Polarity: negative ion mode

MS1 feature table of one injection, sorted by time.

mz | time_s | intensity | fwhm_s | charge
127.873 | 741 | 1.4e1 | 7 | -
486.282 | 741 | 9.1e0 | 7 | -
118.992 | 741 | 8.1e0 | 6 | -
155.872 | 741 | 5.1e0 | 5 | -
162.840 | 741 | 2.8e1 | 10 | -
112.985 | 741 | 1.1e1 | 8 | -
206.825 | 741 | 7.1e0 | 5 | -
637.155 | 741 | 6.3e0 | 4 | -
170.832 | 742 | 3.4e1 | 19 | -
137.008 | 742 | 3.1e1 | 25 | -
339.190 | 742 | 7.1e0 | 3 | -
125.929 | 744 | 1.6e1 | 9 | -
174.824 | 744 | 1.5e1 | 3 | -
265.136 | 744 | 9.1e0 | 6 | -
127.868 | 744 | 1.5e1 | 4 | -
102.944 | 744 | 1.1e1 | 4 | -
183.016 | 744 | 9.1e0 | 8 | -
118.985 | 744 | 9.1e0 | 3 | -
145.930 | 744 | 6.8e0 | 6 | -
134.893 | 745 | 2.5e1 | 8 | -
339.198 | 745 | 1.2e1 | 4 | -
118.897 | 745 | 3.3e0 | 7 | -
195.816 | 746 | 2.1e1 | 3 | -
102.950 | 746 | 1.4e1 | 5 | -
118.990 | 747 | 1.2e1 | 5 | -
125.926 | 747 | 1.7e1 | 8 | -
134.985 | 747 | 1.6e1 | 2 | -
129.870 | 747 | 6.1e0 | 6 | -
125.872 | 748 | 2.4e1 | 6 | -
161.863 | 748 | 1.5e1 | 5 | -
486.260 | 748 | 1.0e1 | 4 | -
162.841 | 749 | 2.9e1 | 4 | -
170.832 | 750 | 3.4e1 | 10 | -
160.839 | 750 | 2.2e1 | 5 | -
141.868 | 752 | 1.0e1 | 9 | -
144.919 | 752 | 6.5e0 | 5 | -
206.823 | 753 | 8.1e0 | 5 | -
197.807 | 754 | 3.3e1 | 6 | -
122.893 | 754 | 5.1e0 | 4 | -
102.944 | 754 | 2.2e1 | 3 | -
168.833 | 754 | 2.1e1 | 6 | -
118.923 | 754 | 1.3e1 | 6 | -
145.928 | 754 | 4.1e0 | 3 | -
339.196 | 755 | 1.1e1 | 8 | -
134.895 | 755 | 3.2e1 | 6 | -
125.874 | 755 | 2.8e1 | 3 | -
162.837 | 755 | 2.2e1 | 9 | -
381.229 | 755 | 7.1e0 | 4 | -
176.834 | 755 | 6.1e0 | 5 | -
114.931 | 756 | 1.3e1 | 8 | -
125.924 | 757 | 1.3e1 | 4 | -
169.872 | 757 | 7.1e0 | 3 | -
713.186 | 757 | 4.1e0 | 4 | -
127.873 | 757 | 1.5e1 | 4 | -
199.807 | 758 | 2.2e1 | 5 | -
157.864 | 758 | 4.8e0 | 4 | -
201.850 | 758 | 7.7e0 | 4 | -
173.858 | 758 | 5.1e0 | 5 | -
272.801 | 758 | 4.1e0 | 6 | -
353.207 | 759 | 9.1e0 | 4 | -
197.804 | 760 | 3.0e1 | 3 | -
160.836 | 760 | 1.8e1 | 4 | -
183.019 | 760 | 7.1e0 | 5 | -
113.926 | 761 | 6.4e0 | 5 | -
201.796 | 761 | 5.1e0 | 4 | -
496.718 | 761 | 4.1e0 | 5 | -
170.836 | 761 | 2.8e1 | 10 | -
174.823 | 761 | 1.2e1 | 6 | -
206.970 | 762 | 1.5e1 | 8 | -
122.897 | 762 | 5.1e0 | 3 | -
137.007 | 763 | 3.1e1 | 14 | -
200.853 | 763 | 1.0e1 | 5 | -
195.810 | 763 | 2.6e1 | 14 | -
153.875 | 763 | 7.6e0 | 5 | -
114.936 | 764 | 1.2e1 | 13 | -
128.931 | 764 | 8.1e0 | 5 | -
138.869 | 764 | 5.1e0 | 5 | -
339.203 | 764 | 9.1e0 | 3 | -
178.974 | 764 | 9.1e0 | 3 | -
118.990 | 764 | 7.1e0 | 6 | -
134.895 | 766 | 2.9e1 | 7 | -
101.932 | 766 | 1.1e1 | 4 | -
125.931 | 766 | 1.0e1 | 3 | -
174.827 | 766 | 1.7e1 | 3 | -
122.894 | 766 | 5.1e0 | 8 | -
162.980 | 767 | 8.4e0 | 4 | -
180.864 | 767 | 8.1e0 | 3 | -
136.891 | 767 | 1.6e1 | 5 | -
163.861 | 767 | 1.6e1 | 5 | -
141.863 | 767 | 5.3e0 | 3 | -
128.924 | 768 | 5.8e0 | 3 | -
325.179 | 768 | 1.4e1 | 7 | -
125.875 | 769 | 1.9e1 | 7 | -
178.978 | 769 | 1.1e1 | 2 | -
118.926 | 769 | 9.2e0 | 12 | -
195.813 | 770 | 2.0e1 | 4 | -
200.858 | 770 | 1.6e1 | 4 | -
208.825 | 770 | 7.4e0 | 5 | -
405.266 | 770 | 3.4e1 | 7 | -
125.929 | 770 | 1.2e1 | 4 | -
182.855 | 771 | 8.1e0 | 3 | -
465.313 | 771 | 7.1e0 | 4 | -
170.835 | 771 | 3.1e1 | 4 | -
137.006 | 771 | 3.0e1 | 37 | -
136.895 | 771 | 1.6e1 | 6 | -
102.947 | 771 | 1.3e1 | 6 | -
100.931 | 772 | 4.1e1 | 26 | -
199.801 | 772 | 1.3e1 | 7 | -
183.010 | 772 | 1.1e1 | 3 | -
123.903 | 772 | 9.4e0 | 5 | -
312.167 | 772 | 1.3e1 | 6 | -
339.196 | 772 | 6.1e0 | 8 | -
119.910 | 772 | 6.1e0 | 3 | -
180.859 | 773 | 8.1e0 | 5 | -
206.968 | 774 | 1.1e1 | 12 | -
713.179 | 774 | 9.1e0 | 5 | -
707.450 | 774 | 8.1e0 | 3 | -
430.792 | 774 | 4.1e0 | 5 | -
178.976 | 774 | 8.1e0 | 6 | -
199.852 | 775 | 1.5e1 | 4 | -
146.928 | 775 | 8.1e0 | 3 | -
309.168 | 776 | 2.1e1 | 11 | -
102.941 | 776 | 1.6e1 | 3 | -
134.895 | 777 | 2.5e1 | 4 | -
183.009 | 777 | 1.5e1 | 5 | -
173.870 | 777 | 5.1e0 | 5 | -
172.829 | 777 | 2.0e1 | 6 | -
162.979 | 777 | 7.9e0 | 6 | -
101.932 | 778 | 1.1e1 | 4 | -
339.190 | 778 | 1.0e1 | 5 | -
159.861 | 778 | 6.2e0 | 4 | -
197.805 | 778 | 2.3e1 | 3 | -
118.932 | 778 | 8.1e0 | 7 | -
144.923 | 779 | 8.6e0 | 3 | -
117.926 | 779 | 3.2e1 | 19 | -
160.841 | 779 | 1.8e1 | 5 | -
312.169 | 779 | 1.1e1 | 4 | -
496.730 | 779 | 5.1e0 | 5 | -
162.839 | 780 | 2.3e1 | 6 | -
136.887 | 780 | 1.6e1 | 3 | -
135.898 | 780 | 6.1e0 | 7 | -
172.834 | 781 | 3.3e1 | 7 | -
344.855 | 781 | 6.1e0 | 7 | -
206.823 | 782 | 8.1e0 | 4 | -
143.868 | 782 | 5.1e0 | 5 | -
164.836 | 783 | 6.1e0 | 5 | -
125.927 | 783 | 1.3e1 | 8 | -
748.553 | 784 | 3.0e0 | 4 | -
184.858 | 784 | 6.1e0 | 4 | -
216.851 | 785 | 1.1e1 | 4 | -
206.976 | 785 | 1.1e1 | 3 | -
162.983 | 785 | 9.1e0 | 4 | -
112.982 | 785 | 9.1e0 | 8 | -
197.809 | 786 | 2.2e1 | 5 | -
125.872 | 786 | 1.3e1 | 11 | -
178.983 | 786 | 5.1e0 | 5 | -
119.913 | 786 | 4.1e0 | 4 | -
134.987 | 786 | 6.1e0 | 5 | -
165.863 | 787 | 5.1e0 | 3 | -
168.837 | 787 | 3.1e1 | 12 | -
421.216 | 787 | 4.1e0 | 4 | -
199.804 | 788 | 9.1e0 | 4 | -
518.968 | 788 | 5.1e0 | 7 | -
123.899 | 789 | 5.4e0 | 3 | -
138.896 | 789 | 3.0e0 | 2 | -
125.927 | 789 | 2.0e1 | 9 | -
197.853 | 789 | 9.9e0 | 6 | -
199.848 | 790 | 1.9e1 | 6 | -
114.935 | 790 | 1.2e1 | 5 | -
206.973 | 791 | 1.1e1 | 3 | -
144.915 | 791 | 9.1e0 | 3 | -
178.868 | 791 | 7.1e0 | 5 | -
284.798 | 791 | 3.0e0 | 4 | -
311.164 | 792 | 3.9e1 | 8 | -
118.993 | 792 | 7.1e0 | 6 | -
265.141 | 792 | 7.1e0 | 7 | -
128.926 | 793 | 9.1e0 | 6 | -
199.803 | 793 | 8.6e0 | 4 | -
401.811 | 793 | 5.1e0 | 3 | -
134.894 | 794 | 3.5e1 | 15 | -
123.903 | 794 | 6.1e0 | 5 | -
157.931 | 794 | 4.1e0 | 4 | -
127.867 | 794 | 8.1e0 | 6 | -
174.826 | 795 | 1.7e1 | 7 | -
114.931 | 795 | 1.4e1 | 4 | -
707.457 | 795 | 6.1e0 | 5 | -
270.867 | 795 | 5.2e0 | 4 | -
325.182 | 796 | 1.9e1 | 8 | -
118.923 | 797 | 1.0e1 | 6 | -
309.173 | 797 | 1.6e1 | 7 | -
200.848 | 797 | 1.1e1 | 13 | -
264.166 | 797 | 9.1e0 | 6 | -
134.993 | 797 | 6.1e0 | 3 | -
197.808 | 798 | 1.9e1 | 5 | -
160.840 | 798 | 1.2e1 | 3 | -
326.183 | 798 | 6.1e0 | 4 | -
118.986 | 798 | 6.1e0 | 5 | -
487.304 | 798 | 5.1e0 | 5 | -
127.869 | 799 | 1.0e1 | 5 | -
153.873 | 799 | 9.1e0 | 3 | -
270.863 | 799 | 6.1e0 | 4 | -
100.929 | 800 | 4.0e1 | 7 | -
127.866 | 800 | 1.1e1 | 4 | -
114.938 | 800 | 1.8e1 | 7 | -
210.822 | 800 | 6.1e0 | 7 | -
713.174 | 800 | 6.1e0 | 4 | -
190.918 | 800 | 4.1e0 | 4 | -
125.870 | 801 | 1.3e1 | 8 | -
162.982 | 801 | 9.1e0 | 6 | -
168.834 | 801 | 2.8e1 | 10 | -
684.509 | 801 | 3.0e0 | 3 | -
197.809 | 802 | 1.9e1 | 3 | -
123.904 | 802 | 5.9e0 | 6 | -
1042.272 | 802 | 4.1e0 | 4 | -
174.829 | 802 | 1.7e1 | 4 | -
195.805 | 803 | 1.3e1 | 2 | -
401.795 | 803 | 5.1e0 | 3 | -
101.924 | 803 | 1.0e1 | 5 | -
118.993 | 803 | 6.1e0 | 5 | -
241.793 | 803 | 3.0e0 | 5 | -
311.164 | 804 | 2.7e1 | 6 | -
112.984 | 804 | 1.5e1 | 7 | -
114.950 | 805 | 7.4e0 | 5 | -
125.927 | 806 | 1.8e1 | 16 | -
200.856 | 806 | 1.4e1 | 5 | -
134.893 | 806 | 3.8e1 | 8 | -
145.921 | 807 | 4.1e0 | 4 | -
368.970 | 807 | 5.1e0 | 6 | -
293.177 | 808 | 1.5e1 | 9 | -
178.863 | 808 | 1.0e1 | 5 | -
128.924 | 809 | 7.1e0 | 9 | -
206.823 | 809 | 6.1e0 | 4 | -
143.868 | 810 | 3.0e0 | 4 | -
265.152 | 811 | 6.1e0 | 4 | -
311.160 | 811 | 2.0e1 | 6 | -
159.865 | 811 | 1.0e1 | 6 | -
429.782 | 811 | 5.1e0 | 3 | -
200.856 | 812 | 1.4e1 | 7 | -
401.811 | 812 | 7.1e0 | 3 | -
136.888 | 813 | 1.8e1 | 4 | -
125.875 | 813 | 1.2e1 | 4 | -
208.817 | 813 | 1.1e1 | 7 | -
113.927 | 814 | 8.1e0 | 8 | -
127.870 | 814 | 7.1e0 | 6 | -
197.808 | 814 | 1.4e1 | 8 | -
311.167 | 815 | 2.5e1 | 5 | -
102.945 | 815 | 1.8e1 | 5 | -
206.971 | 815 | 1.3e1 | 7 | -
118.928 | 815 | 1.2e1 | 5 | -
101.931 | 815 | 1.1e1 | 4 | -
309.156 | 815 | 1.0e1 | 5 | -
421.231 | 815 | 7.8e0 | 4 | -
199.850 | 815 | 1.9e1 | 10 | -
118.900 | 815 | 5.9e0 | 3 | -
168.838 | 816 | 2.2e1 | 3 | -
114.935 | 816 | 2.0e1 | 8 | -
325.175 | 816 | 1.8e1 | 4 | -
144.916 | 816 | 8.1e0 | 6 | -
293.179 | 817 | 1.2e1 | 6 | -
102.940 | 817 | 1.7e1 | 4 | -
135.894 | 817 | 7.1e0 | 3 | -
208.819 | 817 | 6.1e0 | 7 | -
112.987 | 818 | 1.1e1 | 5 | -
159.869 | 818 | 1.0e1 | 4 | -
210.820 | 818 | 7.1e0 | 4 | -
178.974 | 818 | 3.9e0 | 3 | -
125.874 | 819 | 1.2e1 | 3 | -
128.929 | 819 | 1.0e1 | 5 | -
170.830 | 820 | 4.0e1 | 14 | -
138.886 | 820 | 1.0e1 | 5 | -
263.161 | 821 | 1.0e1 | 6 | -
311.163 | 821 | 1.7e1 | 4 | -
136.896 | 821 | 1.6e1 | 4 | -
101.929 | 821 | 1.2e1 | 6 | -
122.896 | 821 | 7.1e0 | 4 | -
118.990 | 821 | 6.1e0 | 5 | -
137.897 | 821 | 3.0e0 | 3 | -
172.830 | 822 | 3.3e1 | 15 | -
216.854 | 822 | 1.1e1 | 6 | -
174.860 | 823 | 1.9e1 | 6 | -
486.270 | 823 | 1.7e1 | 6 | -
101.924 | 823 | 1.0e1 | 6 | -
113.930 | 823 | 9.1e0 | 7 | -
127.869 | 823 | 4.1e0 | 5 | -
137.007 | 823 | 3.1e1 | 6 | -
104.929 | 824 | 6.8e0 | 3 | -
125.925 | 824 | 1.7e1 | 14 | -
197.802 | 824 | 1.6e1 | 3 | -
178.866 | 824 | 7.1e0 | 5 | -
153.873 | 824 | 6.1e0 | 5 | -
144.920 | 825 | 1.3e1 | 5 | -
326.194 | 826 | 5.1e0 | 5 | -
485.272 | 827 | 4.3e1 | 10 | -
172.834 | 827 | 3.0e1 | 5 | -
195.806 | 827 | 1.4e1 | 11 | -
339.196 | 828 | 1.0e1 | 3 | -
134.982 | 828 | 7.1e0 | 3 | -
118.927 | 829 | 1.7e1 | 8 | -
180.889 | 829 | 3.0e0 | 5 | -
118.903 | 829 | 9.1e0 | 8 | -
162.832 | 829 | 7.1e0 | 4 | -
137.005 | 830 | 2.7e1 | 5 | -
125.928 | 830 | 2.1e1 | 5 | -
197.807 | 830 | 1.3e1 | 4 | -
216.859 | 830 | 1.1e1 | 4 | -
102.946 | 830 | 1.7e1 | 5 | -
170.833 | 831 | 3.9e1 | 14 | -
197.854 | 831 | 1.3e1 | 3 | -
101.928 | 831 | 1.1e1 | 4 | -
199.789 | 831 | 3.8e0 | 6 | -
311.153 | 832 | 9.1e0 | 3 | -
265.142 | 832 | 1.0e1 | 3 | -
142.938 | 832 | 8.1e0 | 3 | -
818.515 | 832 | 5.1e0 | 5 | -
112.984 | 833 | 1.3e1 | 8 | -
163.862 | 833 | 6.1e0 | 5 | -
120.900 | 833 | 6.1e0 | 6 | -
401.801 | 833 | 4.1e0 | 4 | -
168.836 | 834 | 3.3e1 | 19 | -
485.273 | 834 | 3.6e1 | 5 | -
144.922 | 834 | 1.5e1 | 6 | -
101.932 | 834 | 1.2e1 | 4 | -
405.262 | 835 | 3.5e1 | 13 | -
306.751 | 835 | 4.1e0 | 4 | -
998.381 | 835 | 3.0e0 | 3 | -
184.855 | 836 | 7.3e0 | 5 | -
492.112 | 836 | 5.1e0 | 4 | -
136.887 | 837 | 2.5e1 | 4 | -
486.284 | 837 | 1.5e1 | 12 | -
141.870 | 837 | 5.1e0 | 5 | -
683.458 | 837 | 1.0e1 | 4 | -
496.730 | 837 | 5.1e0 | 4 | -
263.166 | 838 | 9.1e0 | 6 | -
171.829 | 838 | 6.1e0 | 4 | -
132.902 | 838 | 5.1e0 | 4 | -
117.928 | 838 | 3.1e1 | 15 | -
125.927 | 839 | 2.2e1 | 5 | -
197.853 | 839 | 8.7e0 | 4 | -
142.947 | 839 | 6.1e0 | 6 | -
200.854 | 839 | 1.6e1 | 4 | -
172.830 | 840 | 3.1e1 | 13 | -
405.273 | 840 | 2.6e1 | 8 | -
216.852 | 840 | 1.5e1 | 5 | -
159.867 | 840 | 1.1e1 | 3 | -
162.835 | 840 | 1.0e1 | 4 | -
118.899 | 840 | 1.0e1 | 3 | -
112.987 | 840 | 1.2e1 | 5 | -
170.833 | 841 | 3.5e1 | 8 | -
168.839 | 841 | 2.5e1 | 12 | -
101.929 | 841 | 1.2e1 | 4 | -
344.851 | 841 | 5.1e0 | 4 | -
135.894 | 842 | 7.1e0 | 2 | -
184.868 | 843 | 8.1e0 | 5 | -
195.812 | 843 | 6.5e0 | 4 | -
682.440 | 843 | 8.1e0 | 6 | -
164.839 | 843 | 4.1e0 | 3 | -
161.857 | 844 | 7.1e0 | 4 | -
1088.193 | 844 | 4.1e0 | 4 | -
136.891 | 845 | 2.4e1 | 10 | -
199.796 | 845 | 8.1e0 | 3 | -
309.171 | 845 | 6.1e0 | 6 | -
113.926 | 846 | 1.8e1 | 10 | -
293.172 | 846 | 1.4e1 | 5 | -
138.891 | 846 | 7.1e0 | 7 | -
183.855 | 846 | 6.1e0 | 4 | -
144.922 | 846 | 1.7e1 | 3 | -
160.845 | 846 | 9.9e0 | 4 | -
272.795 | 846 | 7.1e0 | 5 | -
112.983 | 847 | 1.3e1 | 12 | -
311.172 | 847 | 1.0e1 | 6 | -
125.870 | 847 | 6.1e0 | 4 | -
155.868 | 847 | 6.7e0 | 3 | -
709.465 | 848 | 8.1e0 | 3 | -
265.150 | 849 | 7.1e0 | 3 | -
172.868 | 849 | 9.2e0 | 5 | -
138.893 | 849 | 7.2e0 | 5 | -
137.888 | 849 | 5.1e0 | 5 | -
270.862 | 850 | 9.4e0 | 4 | -
318.753 | 850 | 5.1e0 | 3 | -
134.984 | 850 | 4.1e0 | 3 | -
117.925 | 850 | 3.5e1 | 11 | -
169.879 | 850 | 4.5e0 | 3 | -
637.154 | 851 | 7.1e0 | 3 | -
485.277 | 851 | 3.4e1 | 10 | 1
800.460 | 852 | 6.1e0 | 3 | -
431.189 | 852 | 5.1e0 | 6 | -
108.898 | 852 | 4.1e0 | 4 | -
125.930 | 853 | 2.3e1 | 5 | -
496.714 | 853 | 5.1e0 | 5 | -
200.855 | 853 | 2.1e1 | 12 | -
849.435 | 853 | 4.1e0 | 3 | -
172.833 | 854 | 3.3e1 | 7 | -
161.862 | 854 | 1.2e1 | 9 | -
406.273 | 855 | 7.1e0 | 4 | -
682.441 | 855 | 1.0e1 | 6 | -
293.179 | 857 | 1.5e1 | 9 | -
713.186 | 857 | 1.4e1 | 3 | 1
136.893 | 857 | 2.5e1 | 14 | -
779.518 | 857 | 4.1e0 | 6 | -
170.834 | 858 | 3.2e1 | 13 | -
